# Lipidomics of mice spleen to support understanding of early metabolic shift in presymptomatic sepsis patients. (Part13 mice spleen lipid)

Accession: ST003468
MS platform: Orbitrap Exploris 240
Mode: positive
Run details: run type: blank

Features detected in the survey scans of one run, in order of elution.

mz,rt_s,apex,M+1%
224.956,988,8.1e4,-
469.296,988,7.6e4,-
350.892,988,5.8e4,-
601.472,988,5.1e4,-
1024.621,989,6.2e4,-
402.358,989,5.8e4,-
772.568,989,5.8e4,-
220.039,989,4.8e4,-
760.548,989,6.3e4,-
833.607,989,5.3e4,-
983.713,989,4.7e4,-
607.458,990,8.2e4,-
832.687,990,7.8e4,-
779.577,990,5.1e4,-
757.556,991,7.9e4,-
701.860,991,7.2e4,-
787.076,991,5.0e4,-
764.784,991,6.7e4,-
933.694,991,5.5e4,-
834.616,991,5.1e4,-
831.684,992,1.6e5,-
817.944,992,7.9e4,-
743.546,992,5.2e4,-
499.816,992,4.9e4,-
815.600,992,4.9e4,-
780.572,992,4.7e4,-
895.334,992,4.7e4,-
573.360,993,5.9e4,-
755.554,993,5.8e4,-
841.726,993,8.6e4,-
624.138,993,7.0e4,-
719.533,993,5.8e4,-
788.578,994,6.2e4,-
631.393,995,5.8e4,-
786.575,995,5.6e4,-
714.527,995,5.6e4,-
867.741,995,5.0e4,-
1080.791,995,4.7e4,-
959.788,995,8.2e4,72
975.763,995,6.0e4,73
954.833,996,1.6e5,58
1010.896,996,8.7e4,-
862.785,996,8.5e4,71
559.425,996,4.9e4,-
615.455,996,4.8e4,-
691.506,997,7.6e4,-
991.735,997,6.1e4,-
818.100,997,5.6e4,-
869.648,997,6.7e4,-
569.434,997,6.2e4,-
983.715,997,6.0e4,-
436.261,997,4.8e4,-
809.593,998,5.6e4,-
718.530,999,8.1e4,-
840.624,999,5.8e4,-
1090.740,999,5.5e4,-
285.154,999,5.2e4,-
609.882,999,5.1e4,-
673.493,999,4.9e4,-
477.302,999,6.7e4,-
848.628,999,6.0e4,-
631.895,999,5.2e4,-
927.688,1000,7.3e4,-
665.461,1000,5.8e4,-
788.580,1000,5.5e4,-
788.480,1001,1.2e5,-
731.535,1001,1.0e5,-
733.548,1001,8.5e4,-
701.410,1001,8.2e4,-
578.437,1001,6.1e4,-
784.242,1001,5.4e4,-
871.715,1001,2.0e5,52
918.849,1001,1.3e5,60
760.228,1001,7.6e4,-
856.305,1001,6.3e4,-
666.687,1001,5.3e4,-
350.892,1001,4.9e4,-
732.617,1001,4.9e4,-
1068.647,1001,4.7e4,-
335.125,1001,4.6e4,-
897.731,1002,1.9e5,54
923.746,1002,1.6e5,68
892.832,1002,1.5e5,61
944.863,1002,1.2e5,78
739.887,1002,7.9e4,-
837.291,1002,7.6e4,-
818.593,1002,7.6e4,-
762.560,1002,6.9e4,-
808.592,1002,6.3e4,-
875.986,1002,6.0e4,-
656.495,1002,5.9e4,-
865.798,1002,5.7e4,-
579.361,1002,5.7e4,-
1072.297,1002,5.5e4,-
480.426,1002,5.4e4,-
791.588,1002,5.1e4,-
474.380,1002,4.8e4,-
701.860,1003,8.3e4,-
914.347,1003,5.7e4,-
732.447,1003,5.5e4,-
534.283,1003,5.0e4,-
232.897,1003,4.8e4,-
930.848,1003,8.1e4,-
436.400,1003,5.8e4,-
777.075,1003,5.6e4,-
236.168,1003,5.4e4,-
793.576,1003,5.1e4,-
541.450,1003,4.7e4,-
291.253,1003,4.7e4,-
309.227,1004,7.5e4,-
782.582,1004,5.5e4,-
643.151,1005,8.1e4,-
710.519,1005,6.4e4,-
614.410,1005,5.3e4,-
894.662,1005,5.9e4,-
569.433,1006,5.6e4,-
674.504,1006,4.9e4,-
1043.774,1007,7.1e4,-
521.829,1007,6.8e4,-
748.054,1007,6.4e4,-
972.389,1007,5.1e4,-
653.407,1007,4.9e4,-
743.679,1007,7.3e4,-
775.563,1007,5.6e4,-
768.563,1008,5.7e4,-
859.714,1009,9.2e4,-
837.291,1009,6.8e4,-
743.545,1009,6.1e4,-
226.180,1009,6.0e4,-
799.589,1009,5.7e4,-
587.869,1009,5.1e4,-
794.583,1009,7.2e4,-
744.653,1010,8.7e4,-
759.901,1010,7.8e4,-
643.819,1010,6.6e4,-
978.762,1010,5.3e4,-
811.102,1011,1.6e5,-
864.799,1011,1.6e5,76
803.590,1011,1.3e5,-
920.864,1011,1.1e5,-
835.617,1011,7.9e4,-
763.563,1011,7.0e4,-
453.343,1011,6.6e4,-
1071.792,1011,6.4e4,-
573.359,1011,5.7e4,-
338.342,1011,1.9e5,-
203.086,1011,1.6e5,-
610.625,1011,1.5e5,-
716.520,1011,1.4e5,-
549.507,1011,1.4e5,-
890.817,1011,1.2e5,57
464.374,1011,1.2e5,-
908.552,1011,1.2e5,-
893.545,1011,1.0e5,-
832.609,1011,1.0e5,-
251.047,1011,1.0e5,-
779.248,1011,9.9e4,-
628.464,1011,9.0e4,-
498.452,1011,7.4e4,-
464.431,1011,7.0e4,-
673.414,1011,6.0e4,-
760.057,1011,5.6e4,-
346.880,1011,5.1e4,-
345.897,1011,5.1e4,-
609.881,1011,4.8e4,-
765.226,1011,4.7e4,-
274.274,1012,1.9e5,-
600.468,1012,1.6e5,-
408.368,1012,1.3e5,-
790.587,1012,1.2e5,-
897.666,1012,1.1e5,-
810.755,1012,1.0e5,-
584.438,1012,9.7e4,-
628.500,1012,9.5e4,-
732.617,1012,9.1e4,-
690.500,1012,9.0e4,64
820.500,1012,8.9e4,-
537.535,1012,8.6e4,-
776.573,1012,8.6e4,-
679.627,1012,8.5e4,-
775.689,1012,8.2e4,-
772.727,1012,7.7e4,-
333.300,1012,7.5e4,-
513.322,1012,7.3e4,-
549.918,1012,7.2e4,-
993.742,1012,7.0e4,-
741.542,1012,7.0e4,-
466.374,1012,6.8e4,-
280.890,1012,6.7e4,-
439.382,1012,6.4e4,-
797.582,1012,6.2e4,-
557.348,1012,6.1e4,-
500.379,1012,5.6e4,-
300.202,1012,5.6e4,-
402.270,1012,5.1e4,-
777.575,1013,1.7e5,-
717.725,1013,1.6e5,61
403.353,1013,1.5e5,-
731.740,1013,1.4e5,49
1361.355,1013,1.3e5,-
527.435,1013,1.2e5,-
875.652,1013,1.2e5,-
565.567,1013,1.1e5,-
587.367,1013,1.1e5,-
1020.697,1013,1.0e5,-
492.405,1013,9.9e4,-
1353.246,1013,9.6e4,-
243.211,1013,9.4e4,-
746.560,1013,7.6e4,-
1040.631,1013,7.4e4,-
907.852,1013,7.4e4,-
800.716,1013,7.3e4,-
683.601,1013,7.2e4,-
734.528,1013,6.7e4,-
1014.753,1013,6.6e4,-
256.300,1013,5.6e4,-
652.411,1013,5.2e4,-
663.166,1013,4.9e4,-
281.905,1013,4.9e4,-
391.284,1013,1.3e5,-
788.681,1013,1.2e5,-
779.577,1013,1.1e5,-
305.912,1013,9.9e4,-
612.374,1013,9.6e4,-
811.604,1013,8.9e4,-
335.279,1013,8.3e4,-
776.473,1013,7.9e4,-
350.254,1013,7.9e4,-
474.380,1013,6.5e4,-
768.705,1013,6.5e4,-
1043.273,1013,6.1e4,-
920.558,1014,7.1e4,-
279.159,1014,6.1e4,-
702.632,1014,6.0e4,-
914.678,1014,6.0e4,-
1048.803,1014,5.8e4,-
414.231,1014,5.6e4,-
492.884,1014,5.3e4,-
285.154,1014,5.0e4,-
220.039,1014,5.0e4,-
701.861,1014,7.6e4,-
710.521,1014,6.7e4,-
780.571,1014,5.4e4,-
541.451,1014,5.2e4,-
585.476,1014,4.8e4,-
745.456,1015,4.7e4,-
733.545,1016,8.6e4,-
760.551,1017,7.5e4,-
1042.771,1017,6.1e4,-
808.593,1017,5.8e4,-
894.663,1017,5.2e4,151
611.628,1017,5.1e4,-
719.290,1017,4.7e4,-
883.773,1018,1.9e5,62
934.878,1018,1.8e5,63
904.832,1018,1.6e5,64
906.845,1018,9.4e4,-
909.789,1018,8.4e4,64
899.743,1018,7.4e4,-
953.041,1018,4.9e4,-
551.345,1018,4.7e4,-
960.894,1018,8.3e4,89
803.590,1018,7.7e4,-
1101.315,1018,7.1e4,-
656.495,1018,6.3e4,-
782.581,1018,6.1e4,-
553.408,1018,5.3e4,-
743.546,1019,6.1e4,-
836.619,1020,8.2e4,-
817.942,1021,8.6e4,-
701.408,1021,5.9e4,-
614.410,1022,5.9e4,-
783.911,1022,5.4e4,-
1043.772,1022,5.0e4,-
830.609,1022,6.0e4,-
659.481,1022,5.9e4,-
786.576,1022,5.8e4,-
705.521,1022,5.1e4,-
1068.646,1022,4.9e4,-
972.388,1022,4.7e4,-
549.918,1022,4.7e4,-
1063.785,1022,4.7e4,-
732.447,1023,5.9e4,-
1076.763,1023,5.9e4,-
789.481,1023,5.0e4,-
763.561,1023,4.6e4,-
788.578,1024,6.5e4,-
923.881,1024,6.5e4,-
793.579,1024,5.0e4,-
1101.815,1024,5.0e4,-
871.773,1024,6.6e4,75
718.529,1024,6.0e4,-
914.347,1024,5.9e4,-
637.470,1024,5.8e4,-
898.667,1024,5.6e4,-
571.429,1024,4.7e4,-
866.817,1025,1.5e5,65
726.533,1025,6.6e4,-
653.408,1025,4.9e4,-
1091.742,1025,4.8e4,-
686.440,1026,1.1e5,-
892.831,1026,5.5e4,76
834.615,1026,4.9e4,-
603.453,1026,4.9e4,-
911.667,1026,5.7e4,-
784.574,1026,5.3e4,-
1034.823,1027,4.6e4,-
777.236,1028,7.7e4,-
803.587,1028,6.1e4,77
920.558,1028,5.2e4,-
933.694,1028,6.7e4,-
587.868,1028,6.2e4,-
321.264,1028,5.7e4,-
579.362,1028,5.1e4,-
876.319,1028,5.0e4,-
682.513,1028,4.9e4,-
666.687,1028,4.8e4,-
748.543,1029,1.0e5,-
604.455,1029,5.7e4,-
477.301,1029,5.4e4,-
824.605,1029,5.0e4,-
796.583,1030,8.7e4,-
578.437,1030,5.9e4,-
661.495,1030,6.6e4,-
731.035,1030,6.2e4,-
734.528,1030,5.6e4,-
914.012,1030,5.3e4,-
833.606,1031,6.3e4,-
659.513,1031,5.1e4,-
846.622,1031,5.0e4,-
740.882,1031,4.7e4,-
604.790,1032,6.9e4,-
1048.803,1032,5.3e4,-
794.582,1032,6.0e4,-
836.623,1032,5.8e4,80
875.318,1032,5.0e4,-
705.520,1032,4.8e4,-
901.762,1033,1.5e5,53
922.880,1033,1.4e5,59
767.562,1033,6.6e4,-
911.805,1033,5.8e4,-
1014.752,1033,5.6e4,-
895.334,1033,5.4e4,-
906.848,1034,1.3e5,56
751.558,1034,8.3e4,-
962.910,1034,7.4e4,-
1042.771,1034,6.2e4,-
726.531,1034,6.1e4,-
792.572,1034,5.7e4,-
743.546,1034,8.4e4,-
801.588,1034,6.3e4,-
1071.790,1034,5.1e4,-
710.520,1034,4.9e4,-
758.222,1035,7.1e4,-
791.589,1036,8.1e4,-
861.631,1036,5.5e4,-
841.617,1036,5.4e4,-
833.509,1036,4.8e4,-
1041.634,1036,4.7e4,-
735.537,1036,5.8e4,-
760.056,1036,5.3e4,-
782.579,1037,6.7e4,-
817.276,1037,5.9e4,-
803.586,1037,5.6e4,-
601.472,1037,5.2e4,-
775.565,1038,6.1e4,-
894.662,1038,5.3e4,-
743.678,1038,5.2e4,-
485.388,1038,5.0e4,-
894.848,1038,1.1e5,56
760.228,1038,6.3e4,-
788.578,1038,5.5e4,66
900.806,1038,5.1e4,-
847.619,1039,7.5e4,-
672.526,1039,6.4e4,-
757.556,1039,6.4e4,-
728.535,1039,5.9e4,-
952.704,1039,5.6e4,-
346.881,1039,5.2e4,-
529.332,1039,4.7e4,-
569.435,1040,6.5e4,-
499.816,1040,6.2e4,-
723.582,1040,6.0e4,-
832.607,1040,5.5e4,-
604.455,1040,6.0e4,-
815.596,1040,5.4e4,-
549.918,1040,5.4e4,-
875.987,1040,5.3e4,-
663.166,1040,4.8e4,-
469.296,1042,7.2e4,-
760.550,1042,7.1e4,-
779.578,1042,7.0e4,-
731.035,1043,5.4e4,-
615.454,1044,7.6e4,-
895.333,1044,6.5e4,-
835.616,1044,7.6e4,-
914.347,1044,6.7e4,-
788.680,1044,6.2e4,-
460.365,1044,4.8e4,-
1100.813,1045,5.8e4,-
